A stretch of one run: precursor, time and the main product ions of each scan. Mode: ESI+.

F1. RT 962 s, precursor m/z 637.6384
211.065 (2), 237.127 (2), 252.990 (2), 255.054 (2), 260.084 (1), 295.169 (14), 296.151 (3), 297.137 (18), 298.143 (1), 311.178 (1), 313.098 (7), 323.288 (1), 328.209 (1), 355.139 (55), 356.180 (8), 359.141 (2), 478.398 (1), 513.297 (1), 519.352 (24), 520.419 (9), 521.272 (1), 521.509 (1), 533.209 (1), 535.300 (4), 536.381 (3), 554.178 (1), 577.388 (100), 578.360 (43), 579.372 (11), 597.427 (1), 599.335 (1), 600.341 (2), 601.368 (3), 602.395 (1), 619.356 (1)

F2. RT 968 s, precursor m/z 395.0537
134.047 (8), 135.142 (4), 173.076 (6), 177.113 (8), 187.135 (4), 195.076 (4), 199.141 (6), 203.085 (4), 209.164 (4), 213.146 (4), 215.123 (5), 229.125 (6), 241.162 (6), 243.116 (6), 251.123 (8), 252.139 (4), 253.151 (7), 255.130 (5), 268.150 (14), 269.151 (100), 270.123 (17), 271.165 (12), 281.168 (4), 283.138 (6), 293.239 (8), 297.159 (4), 299.202 (4), 307.129 (7), 311.179 (16), 312.136 (5), 322.284 (4), 325.240 (14), 337.236 (9), 338.270 (6), 377.291 (22), 378.282 (5)

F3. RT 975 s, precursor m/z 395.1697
130.160 (8), 134.093 (68), 173.070 (9), 199.097 (8), 209.089 (10), 211.143 (5), 213.080 (10), 215.160 (6), 223.071 (6), 225.157 (5), 227.148 (7), 229.166 (10), 243.193 (6), 249.193 (7), 251.170 (22), 252.096 (7), 255.093 (10), 267.179 (17), 268.144 (83), 269.119 (100), 270.198 (11), 271.181 (11), 282.202 (8), 283.223 (11), 293.151 (6), 307.158 (6), 309.179 (11), 311.221 (25), 312.309 (8), 322.209 (22), 323.180 (35), 324.153 (8), 335.197 (17), 337.197 (16), 375.266 (14), 377.278 (31)

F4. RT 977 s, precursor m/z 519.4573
191.171 (4), 195.045 (7), 205.018 (4), 235.084 (4), 237.133 (38), 238.033 (5), 252.178 (6), 259.109 (4), 337.049 (4), 349.176 (9), 405.244 (7), 445.197 (5), 447.237 (6), 451.285 (11), 452.168 (7), 463.217 (7), 467.287 (7), 468.507 (7), 469.470 (13), 471.561 (8), 473.288 (16), 474.195 (8), 475.275 (12), 475.427 (5), 477.338 (100), 478.385 (27), 479.362 (8), 499.068 (8), 499.456 (12), 500.314 (9), 501.412 (15), 502.410 (9), 503.184 (9), 503.331 (5), 510.338 (4), 517.284 (55)

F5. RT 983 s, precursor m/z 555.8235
178.116 (1), 212.960 (1), 236.964 (2), 273.017 (3), 275.025 (2), 323.317 (2), 327.157 (4), 371.174 (3), 461.396 (16), 462.344 (5), 463.350 (2), 479.199 (1), 497.316 (1), 519.383 (100), 520.373 (24), 521.244 (3), 521.440 (2), 536.639 (1), 537.471 (1), 538.345 (1)

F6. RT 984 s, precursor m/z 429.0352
149.007 (13), 165.047 (100), 167.141 (16), 187.004 (15), 189.069 (14), 204.901 (19), 231.081 (14), 260.934 (26), 261.167 (11), 267.023 (16), 271.026 (19), 273.096 (12), 275.203 (15), 277.271 (11), 285.114 (10), 294.184 (11), 301.206 (35), 302.171 (26), 303.150 (16), 311.231 (31), 315.111 (11), 324.259 (12), 327.228 (14), 329.288 (11), 336.067 (12), 373.299 (13), 383.243 (16), 387.325 (12), 391.297 (20), 392.293 (11), 393.328 (28), 401.330 (13), 409.262 (85), 410.330 (33), 411.335 (40), 414.268 (10)

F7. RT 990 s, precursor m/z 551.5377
171.172 (15), 237.159 (17), 253.088 (21), 271.229 (22), 273.049 (14), 295.121 (81), 298.369 (38), 299.311 (18), 313.214 (17), 323.246 (59), 343.164 (31), 344.172 (18), 365.151 (15), 393.125 (15), 394.203 (16), 400.272 (15), 424.255 (19), 425.284 (32), 465.171 (41), 466.178 (14), 477.226 (15), 483.318 (15), 490.265 (18), 492.281 (21), 505.299 (27), 507.210 (15), 509.242 (100), 509.390 (20), 510.252 (60), 523.457 (19), 532.462 (20), 532.814 (18), 533.187 (16), 533.404 (18), 534.454 (37), 535.245 (39)

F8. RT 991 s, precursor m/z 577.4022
165.028 (2), 195.113 (3), 199.152 (2), 234.902 (2), 237.200 (9), 253.090 (13), 254.119 (6), 255.066 (2), 278.911 (2), 282.315 (3), 295.139 (69), 296.132 (11), 297.178 (2), 319.224 (2), 325.226 (3), 357.262 (14), 358.227 (5), 377.085 (3), 393.162 (4), 399.450 (4), 405.240 (6), 407.834 (2), 437.286 (4), 447.311 (2), 462.352 (3), 516.477 (4), 525.355 (3), 525.654 (2), 531.266 (2), 535.369 (100), 536.383 (42), 537.273 (8), 557.264 (2), 558.404 (4), 559.296 (4), 575.378 (56)

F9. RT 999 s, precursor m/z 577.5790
211.118 (6), 237.099 (9), 253.080 (21), 255.086 (4), 279.097 (4), 295.148 (68), 296.209 (7), 307.206 (4), 309.164 (3), 311.126 (3), 323.117 (4), 357.294 (25), 358.188 (3), 393.140 (5), 394.325 (5), 405.206 (9), 419.086 (6), 437.116 (4), 438.172 (4), 446.897 (3), 450.355 (10), 463.346 (4), 490.286 (4), 516.435 (6), 517.199 (4), 519.216 (3), 522.409 (5), 535.317 (100), 536.451 (23), 537.342 (5), 543.555 (4), 558.437 (8), 559.306 (6), 560.369 (3), 575.390 (21), 575.966 (5)

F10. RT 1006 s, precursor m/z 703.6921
237.959 (9), 263.046 (12), 264.059 (15), 266.928 (9), 285.053 (9), 375.678 (12), 391.084 (12), 419.168 (84), 420.036 (34), 428.872 (16), 431.207 (13), 449.394 (8), 489.314 (9), 493.461 (10), 515.397 (8), 525.190 (17), 529.289 (9), 530.273 (16), 559.647 (10), 560.207 (13), 568.461 (8), 569.322 (100), 570.297 (37), 571.502 (8), 577.148 (9), 605.272 (9), 617.490 (9), 619.334 (9), 633.393 (10), 644.503 (13), 667.502 (8), 670.366 (11), 684.391 (27), 687.125 (8), 694.122 (10), 701.508 (8)

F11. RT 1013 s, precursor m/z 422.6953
120.085 (2), 133.144 (1), 134.097 (29), 135.072 (3), 148.099 (17), 149.165 (2), 162.084 (3), 195.092 (5), 210.085 (1), 238.142 (1), 274.272 (1), 296.138 (6), 322.245 (12), 323.253 (3), 324.192 (1), 336.235 (100), 337.212 (46), 338.180 (8), 338.414 (2), 350.240 (10), 351.308 (5), 364.400 (2), 377.027 (3), 377.339 (2), 377.831 (1), 391.678 (1), 403.285 (1)

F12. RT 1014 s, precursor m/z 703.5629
284.998 (28), 313.235 (49), 339.290 (73), 340.285 (25), 392.241 (17), 419.117 (37), 420.079 (34), 421.177 (18), 430.053 (16), 529.323 (34), 530.386 (35), 531.245 (41), 533.258 (26), 538.335 (19), 547.183 (30), 555.397 (20), 569.186 (20), 569.383 (29), 570.385 (39), 574.276 (18), 575.397 (24), 577.250 (36), 578.346 (40), 582.178 (17), 589.422 (24), 633.397 (20), 639.428 (17), 642.033 (17), 643.490 (16), 646.276 (17), 650.475 (17), 656.379 (22), 684.336 (79), 685.540 (25), 685.726 (16), 701.347 (100)

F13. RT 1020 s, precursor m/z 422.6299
120.086 (2), 134.108 (11), 148.099 (8), 149.029 (2), 162.143 (2), 195.025 (2), 196.110 (1), 239.065 (2), 296.240 (4), 308.176 (1), 322.260 (12), 323.246 (6), 336.218 (100), 337.211 (30), 338.239 (3), 350.252 (11), 351.215 (10), 352.243 (2), 364.245 (3), 365.183 (2), 365.396 (1), 376.767 (1), 378.356 (2), 379.153 (1)

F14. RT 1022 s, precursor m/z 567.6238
190.999 (16), 205.084 (22), 210.953 (18), 228.178 (15), 272.292 (18), 285.009 (28), 311.287 (31), 312.260 (53), 321.112 (19), 339.189 (19), 351.180 (19), 353.116 (17), 377.252 (15), 378.978 (15), 386.272 (17), 402.303 (16), 416.298 (16), 429.242 (31), 431.835 (14), 433.207 (17), 438.742 (29), 450.300 (24), 475.334 (16), 499.398 (15), 503.301 (27), 506.209 (17), 521.287 (41), 521.469 (21), 522.681 (15), 523.223 (53), 533.268 (16), 538.000 (20), 548.329 (31), 549.300 (100), 550.312 (41), 551.283 (32)

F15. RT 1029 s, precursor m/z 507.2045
155.055 (8), 161.151 (17), 177.134 (12), 184.116 (8), 188.084 (10), 195.064 (20), 196.131 (12), 235.193 (9), 236.277 (12), 251.088 (18), 256.960 (12), 258.142 (9), 268.192 (9), 269.085 (12), 290.213 (10), 299.228 (44), 313.323 (14), 322.085 (12), 335.202 (8), 340.179 (9), 349.111 (100), 350.166 (27), 351.188 (24), 377.147 (8), 378.211 (8), 381.156 (60), 421.188 (25), 423.117 (9), 447.020 (10), 461.271 (23), 465.983 (9), 474.992 (8), 487.392 (17), 488.472 (8), 489.302 (23), 490.147 (12)

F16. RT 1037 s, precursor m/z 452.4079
134.092 (34), 135.120 (13), 147.127 (16), 178.146 (10), 190.167 (73), 191.169 (8), 194.016 (8), 210.071 (25), 234.081 (11), 239.101 (35), 248.239 (14), 250.111 (13), 256.098 (8), 266.195 (8), 299.217 (8), 306.202 (37), 307.184 (9), 308.139 (13), 310.306 (10), 312.354 (48), 316.303 (29), 322.190 (100), 323.083 (12), 323.331 (13), 327.362 (9), 338.135 (14), 338.300 (8), 353.396 (8), 368.233 (7), 378.258 (15), 379.372 (36), 394.286 (9), 407.149 (12), 435.152 (11), 435.400 (9), 450.394 (61)

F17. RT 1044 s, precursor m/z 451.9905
134.075 (28), 161.115 (9), 190.189 (52), 210.158 (10), 239.097 (23), 250.218 (7), 268.091 (8), 306.194 (17), 307.155 (7), 310.085 (6), 310.368 (8), 312.345 (59), 313.328 (17), 321.068 (25), 322.221 (100), 323.138 (31), 326.034 (7), 338.238 (17), 350.197 (8), 364.368 (11), 365.262 (5), 378.166 (6), 379.248 (20), 380.206 (5), 390.053 (6), 392.277 (6), 394.251 (8), 405.263 (6), 407.279 (18), 420.464 (6), 432.361 (20), 433.311 (10), 434.306 (7), 435.185 (19), 435.370 (7), 450.376 (21)

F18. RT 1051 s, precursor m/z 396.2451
130.160 (68), 131.118 (12), 134.092 (46), 135.123 (7), 211.045 (6), 239.141 (5), 241.129 (6), 256.193 (7), 268.192 (6), 269.181 (23), 270.147 (17), 271.066 (7), 282.026 (6), 284.247 (19), 308.236 (5), 311.190 (41), 312.007 (6), 312.318 (5), 322.160 (13), 323.272 (32), 324.319 (14), 325.209 (9), 336.301 (5), 337.243 (8), 340.336 (100), 341.369 (29), 348.198 (17), 349.167 (10), 350.119 (6), 367.308 (6), 376.702 (7), 377.215 (32), 377.388 (5), 378.231 (14), 379.296 (6), 394.303 (20)

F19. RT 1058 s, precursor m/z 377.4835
155.074 (7), 159.050 (4), 171.020 (3), 183.075 (10), 185.151 (5), 187.135 (4), 194.938 (8), 197.118 (6), 199.088 (9), 211.149 (5), 213.131 (12), 223.141 (4), 225.144 (3), 227.176 (8), 237.150 (6), 239.150 (3), 241.124 (4), 251.133 (37), 252.099 (6), 253.147 (26), 254.117 (4), 265.282 (3), 269.201 (9), 270.231 (4), 279.104 (5), 283.178 (13), 284.244 (3), 293.167 (100), 294.175 (25), 297.242 (16), 307.186 (21), 308.162 (3), 309.195 (6), 311.125 (6), 321.218 (3), 335.206 (10)

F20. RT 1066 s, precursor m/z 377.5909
142.926 (7), 157.087 (7), 158.099 (4), 183.064 (7), 184.000 (5), 185.151 (6), 187.137 (6), 195.036 (11), 197.056 (8), 200.049 (5), 209.080 (7), 213.072 (11), 214.050 (5), 226.138 (6), 227.149 (5), 237.165 (12), 250.027 (5), 251.111 (47), 252.196 (11), 253.147 (33), 269.215 (13), 279.231 (13), 283.179 (16), 291.156 (5), 293.180 (100), 294.171 (15), 295.113 (9), 297.294 (9), 307.177 (16), 307.360 (5), 308.800 (5), 309.187 (5), 310.137 (5), 311.186 (5), 334.101 (5), 335.242 (9)

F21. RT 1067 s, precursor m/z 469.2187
199.021 (16), 243.126 (13), 299.200 (26), 300.225 (41), 300.693 (14), 326.190 (14), 327.160 (23), 328.143 (20), 328.713 (24), 329.251 (15), 335.164 (26), 336.228 (15), 337.150 (86), 338.210 (22), 339.156 (100), 341.151 (31), 385.278 (26), 392.230 (17), 399.161 (18), 406.198 (18), 413.196 (22), 418.293 (14), 419.243 (26), 419.736 (15), 420.306 (14), 421.281 (19), 425.256 (17), 425.697 (13), 426.271 (21), 427.279 (21), 433.209 (20), 433.780 (17), 434.256 (41), 435.266 (20), 440.210 (18), 441.298 (20)

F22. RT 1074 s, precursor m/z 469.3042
199.013 (20), 299.252 (35), 300.159 (43), 300.727 (22), 327.153 (36), 328.197 (100), 328.677 (17), 330.102 (19), 335.137 (60), 337.101 (63), 338.115 (37), 339.118 (91), 341.162 (48), 365.201 (19), 369.224 (20), 379.819 (22), 385.229 (29), 392.262 (26), 406.213 (30), 412.179 (17), 412.747 (25), 413.290 (30), 413.736 (31), 419.186 (45), 420.255 (34), 420.731 (22), 421.231 (18), 426.281 (40), 427.145 (20), 427.724 (23), 433.230 (19), 433.770 (18), 434.279 (37), 434.753 (19), 441.269 (28), 447.361 (18)

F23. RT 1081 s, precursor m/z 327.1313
117.125 (6), 154.005 (5), 164.959 (6), 184.135 (10), 186.193 (100), 187.198 (17), 213.035 (5), 215.119 (5), 220.939 (5), 233.075 (9), 234.952 (6), 236.048 (6), 243.169 (6), 245.086 (8), 258.048 (6), 267.097 (10), 271.098 (7), 272.031 (7), 276.199 (9), 278.170 (6), 279.055 (4), 282.184 (6), 293.181 (17), 298.082 (13), 299.103 (12), 303.147 (6), 303.897 (6), 304.290 (5), 307.135 (10), 308.086 (4), 313.058 (6)

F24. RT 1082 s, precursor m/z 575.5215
255.178 (34), 263.232 (42), 264.179 (41), 291.182 (47), 313.227 (32), 319.222 (86), 336.168 (67), 337.076 (100), 393.228 (69), 395.174 (68), 406.710 (33), 415.114 (40), 483.472 (32), 501.400 (37), 502.253 (35), 517.474 (56), 519.055 (32), 524.209 (44), 524.468 (32), 533.161 (48), 538.452 (41), 545.464 (36), 552.656 (68), 553.952 (37), 554.442 (49), 555.281 (63), 555.468 (45), 556.216 (91), 556.441 (72), 557.494 (85), 559.428 (34), 563.509 (44), 564.664 (37), 565.304 (48), 566.204 (70), 567.129 (97)

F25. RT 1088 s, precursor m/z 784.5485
354.805 (42), 501.055 (43), 517.147 (42), 521.178 (87), 535.616 (50), 598.524 (73), 599.428 (49), 601.435 (63), 626.620 (40), 644.397 (52), 653.313 (39), 684.314 (43), 690.472 (44), 702.803 (52), 707.366 (58), 720.897 (42), 723.480 (61), 725.334 (43), 729.710 (51), 735.184 (54), 735.866 (61), 738.346 (59), 749.430 (72), 750.440 (71), 754.272 (48), 756.076 (46), 757.962 (41), 759.386 (47), 759.857 (47), 762.432 (100), 764.029 (63), 764.462 (85), 766.390 (59), 776.366 (58), 778.366 (59), 782.559 (70)

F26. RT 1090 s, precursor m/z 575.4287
236.022 (37), 238.928 (36), 263.305 (47), 313.189 (44), 367.804 (49), 410.731 (40), 434.222 (35), 519.432 (39), 527.703 (36), 531.353 (39), 533.289 (44), 534.236 (55), 536.554 (39), 539.804 (35), 540.070 (50), 549.103 (38), 549.709 (59), 551.791 (47), 553.436 (100), 554.688 (37), 555.519 (53), 555.769 (43), 556.216 (39), 556.560 (54), 556.951 (76), 557.456 (44), 558.169 (37), 560.765 (38), 563.115 (40), 564.940 (52), 565.160 (45), 565.638 (46), 566.194 (40), 568.475 (35), 570.614 (85), 573.294 (40)

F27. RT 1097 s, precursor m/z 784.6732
291.993 (42), 339.189 (37), 485.259 (37), 502.494 (40), 523.313 (41), 598.397 (43), 610.491 (44), 628.366 (60), 640.898 (37), 644.709 (60), 654.241 (42), 678.579 (70), 682.744 (44), 684.397 (75), 688.179 (37), 702.554 (37), 704.651 (39), 722.259 (53), 723.299 (46), 726.324 (45), 736.347 (55), 737.286 (38), 742.560 (52), 745.116 (48), 746.482 (40), 751.304 (43), 759.102 (56), 761.272 (37), 763.113 (40), 764.487 (69), 770.212 (55), 771.928 (39), 772.401 (100), 773.471 (69), 779.453 (51), 782.577 (41)

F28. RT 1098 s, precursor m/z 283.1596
109.072 (15), 121.075 (10), 135.060 (9), 149.080 (15), 163.090 (8), 177.055 (8), 181.060 (19), 184.021 (53), 191.138 (23), 201.968 (34), 202.960 (13), 205.023 (50), 205.803 (7), 206.001 (10), 211.119 (6), 212.153 (6), 219.949 (21), 220.965 (13), 222.962 (7), 226.217 (8), 240.828 (7), 241.791 (12), 247.233 (95), 248.182 (20), 258.828 (20), 259.810 (30), 260.841 (9), 261.294 (7), 261.893 (13), 262.768 (12), 263.250 (13), 265.196 (100), 269.254 (10), 280.926 (6)

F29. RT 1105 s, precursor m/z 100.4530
100.674 (100)

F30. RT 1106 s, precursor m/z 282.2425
111.063 (12), 114.072 (9), 121.012 (9), 135.077 (14), 137.161 (18), 148.072 (15), 149.037 (21), 153.004 (7), 163.140 (24), 177.129 (7), 180.016 (100), 180.912 (10), 182.099 (9), 184.000 (25), 191.084 (8), 201.916 (11), 205.047 (81), 210.904 (11), 212.069 (9), 219.906 (41), 221.941 (7), 222.971 (7), 226.116 (14), 239.082 (8), 241.848 (8), 247.217 (80), 248.109 (26), 258.880 (12), 259.841 (30), 260.878 (19), 261.841 (7), 263.101 (28), 263.263 (10), 265.145 (76), 266.168 (10), 274.156 (10)

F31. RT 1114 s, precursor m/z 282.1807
109.123 (19), 111.016 (13), 123.070 (12), 135.140 (19), 137.119 (23), 153.135 (8), 165.064 (12), 177.124 (17), 180.010 (100), 182.844 (14), 183.965 (36), 184.120 (18), 196.012 (9), 201.992 (19), 203.118 (8), 205.004 (44), 219.992 (16), 220.962 (16), 221.939 (22), 226.178 (8), 231.142 (12), 235.022 (10), 240.130 (14), 240.894 (15), 245.173 (15), 247.139 (60), 247.261 (8), 248.199 (19), 252.910 (12), 254.309 (10), 262.200 (10), 263.227 (15), 263.724 (8), 265.254 (82)

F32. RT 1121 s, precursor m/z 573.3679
486.337 (4), 499.770 (6), 511.756 (22), 512.715 (8), 513.212 (5), 513.685 (100), 514.118 (5), 514.411 (5), 514.674 (6), 515.315 (5), 525.780 (19), 526.226 (6), 526.797 (14), 527.739 (85), 528.214 (10), 528.443 (4), 528.732 (8), 530.744 (5), 531.246 (6), 531.611 (5), 531.975 (6), 532.552 (18), 532.847 (7), 533.258 (17), 533.612 (7), 533.827 (9), 534.202 (16), 534.570 (11), 534.771 (4), 535.091 (6), 535.505 (8), 535.743 (7), 536.679 (8), 536.923 (6), 539.808 (4), 555.385 (5)

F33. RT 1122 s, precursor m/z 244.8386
120.045 (23), 172.964 (100), 177.053 (4), 184.027 (4), 189.130 (5), 200.085 (4), 200.897 (4), 201.916 (15), 202.965 (7), 203.806 (5), 217.134 (23), 219.874 (4), 221.077 (7), 226.177 (16), 228.839 (10), 230.022 (5)

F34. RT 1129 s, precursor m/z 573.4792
481.759 (3), 499.735 (4), 506.298 (3), 511.746 (18), 512.823 (9), 513.720 (98), 514.743 (18), 515.149 (3), 525.778 (31), 526.854 (12), 527.738 (100), 528.208 (8), 528.770 (10), 530.075 (3), 531.167 (3), 531.481 (5), 532.366 (15), 532.812 (13), 533.235 (12), 533.484 (8), 533.803 (11), 534.156 (9), 534.398 (5), 534.621 (7), 534.831 (5), 535.092 (3), 535.468 (8), 535.986 (12), 536.583 (8), 537.014 (8), 537.636 (4), 538.529 (6), 539.128 (4), 544.530 (3), 548.006 (3), 571.477 (3)

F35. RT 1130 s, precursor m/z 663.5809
336.167 (13), 493.272 (4), 495.213 (20), 496.228 (12), 523.587 (7), 549.320 (20), 550.210 (4), 551.251 (90), 552.301 (26), 553.213 (4), 574.016 (4), 601.598 (5), 602.643 (12), 603.029 (9), 603.251 (5), 603.617 (8), 604.205 (5), 604.568 (5), 606.639 (4), 607.315 (100), 608.269 (37), 609.292 (9), 611.018 (5), 615.534 (14), 616.570 (5), 616.980 (4), 617.664 (11), 617.837 (5), 618.690 (8), 637.676 (4), 638.399 (9), 639.060 (6), 640.660 (4), 643.532 (5), 645.357 (4), 646.260 (8)

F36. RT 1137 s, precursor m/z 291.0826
123.071 (52), 141.071 (6), 151.008 (19), 161.134 (10), 163.025 (10), 166.972 (27), 169.035 (14), 193.005 (64), 194.978 (53), 199.026 (6), 203.037 (9), 204.956 (21), 209.916 (6), 213.008 (19), 214.147 (7), 221.011 (11), 227.061 (19), 229.053 (7), 230.995 (25), 245.028 (20), 247.834 (7), 248.952 (7), 254.895 (7), 255.165 (13), 265.866 (10), 268.761 (11), 268.923 (6), 270.901 (11), 271.149 (6), 271.778 (5), 273.055 (100), 274.035 (7)

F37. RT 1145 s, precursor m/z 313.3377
109.020 (33), 111.084 (12), 117.014 (17), 123.132 (33), 125.061 (33), 128.990 (15), 131.053 (10), 145.084 (10), 149.147 (13), 151.079 (15), 163.075 (21), 165.122 (45), 181.169 (10), 199.866 (13), 204.834 (15), 219.158 (33), 221.022 (13), 237.151 (36), 238.156 (10), 239.133 (32), 248.938 (11), 253.241 (15), 254.834 (19), 255.061 (15), 257.195 (100), 258.303 (11), 281.104 (11), 287.056 (15), 289.732 (10), 290.754 (12), 293.063 (28), 293.739 (27), 295.784 (18), 296.165 (42), 301.185 (21)

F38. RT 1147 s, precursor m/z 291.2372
105.098 (11), 123.009 (45), 141.121 (7), 148.968 (4), 150.960 (4), 157.022 (4), 163.040 (4), 166.996 (31), 168.967 (5), 189.143 (18), 193.017 (50), 193.897 (4), 194.978 (68), 204.979 (9), 207.043 (18), 212.990 (10), 217.028 (6), 220.835 (4), 226.972 (21), 229.039 (8), 230.893 (19), 232.991 (7), 240.928 (5), 245.038 (13), 246.272 (4), 246.963 (5), 249.032 (8), 253.178 (4), 255.048 (8), 255.261 (4), 261.173 (10), 266.843 (5), 268.708 (4), 273.102 (100), 274.057 (14), 275.930 (4)

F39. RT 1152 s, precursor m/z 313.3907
111.086 (65), 117.081 (30), 123.111 (100), 125.056 (41), 131.053 (15), 137.112 (41), 149.022 (31), 151.080 (55), 167.116 (32), 173.110 (17), 201.241 (29), 213.975 (23), 219.140 (44), 220.146 (15), 222.084 (26), 224.928 (19), 231.147 (21), 237.207 (38), 238.926 (79), 239.154 (20), 248.932 (68), 251.944 (41), 253.974 (67), 256.772 (20), 257.095 (85), 257.306 (53), 258.290 (21), 266.022 (21), 267.178 (36), 269.991 (17), 275.274 (25), 289.689 (87), 292.734 (20), 293.178 (15), 297.210 (39), 308.741 (15)

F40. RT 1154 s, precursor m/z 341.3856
109.113 (100), 115.022 (16), 123.043 (22), 124.991 (15), 137.107 (26), 145.053 (12), 151.075 (13), 167.178 (16), 177.178 (11), 186.936 (13), 191.118 (20), 201.211 (22), 207.053 (11), 209.960 (16), 217.105 (22), 233.025 (15), 248.272 (29), 249.308 (28), 265.185 (23), 266.085 (22), 266.703 (32), 271.181 (26), 281.836 (23), 285.161 (97), 286.265 (24), 294.767 (26), 295.835 (19), 296.806 (20), 314.272 (17), 316.952 (29), 322.284 (24), 323.201 (46), 324.204 (29), 329.210 (12), 336.822 (19), 338.928 (14)

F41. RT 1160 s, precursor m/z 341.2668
109.046 (100), 111.054 (20), 121.004 (17), 123.085 (63), 137.167 (32), 151.128 (35), 163.143 (16), 187.116 (15), 195.159 (31), 215.022 (21), 229.218 (34), 247.068 (30), 253.241 (21), 255.153 (16), 265.156 (33), 268.178 (15), 272.732 (22), 277.834 (25), 281.049 (23), 283.229 (40), 285.257 (79), 293.772 (17), 294.803 (77), 295.781 (33), 304.099 (34), 305.772 (27), 318.995 (22), 321.102 (24), 321.340 (21), 323.337 (19), 324.725 (17), 325.709 (31), 334.071 (28)

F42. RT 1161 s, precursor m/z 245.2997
103.019 (13), 120.092 (100), 131.147 (10), 135.086 (22), 173.039 (46), 174.081 (12), 182.991 (18), 186.959 (16), 203.246 (12), 204.877 (9), 214.872 (13), 215.959 (11), 216.991 (51), 224.052 (12), 224.280 (14), 226.803 (38), 227.936 (26), 228.994 (34), 242.840 (65)

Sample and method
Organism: Fungi
MS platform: amaZon X
Study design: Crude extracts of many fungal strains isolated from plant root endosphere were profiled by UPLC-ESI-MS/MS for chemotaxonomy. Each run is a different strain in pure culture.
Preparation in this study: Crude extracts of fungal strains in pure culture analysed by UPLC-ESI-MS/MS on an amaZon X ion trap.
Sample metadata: material: crude extract of pure fungal culture; method: UPLC-ESI-MS/MS, amaZon X; setting: root endosphere isolate
Dataset: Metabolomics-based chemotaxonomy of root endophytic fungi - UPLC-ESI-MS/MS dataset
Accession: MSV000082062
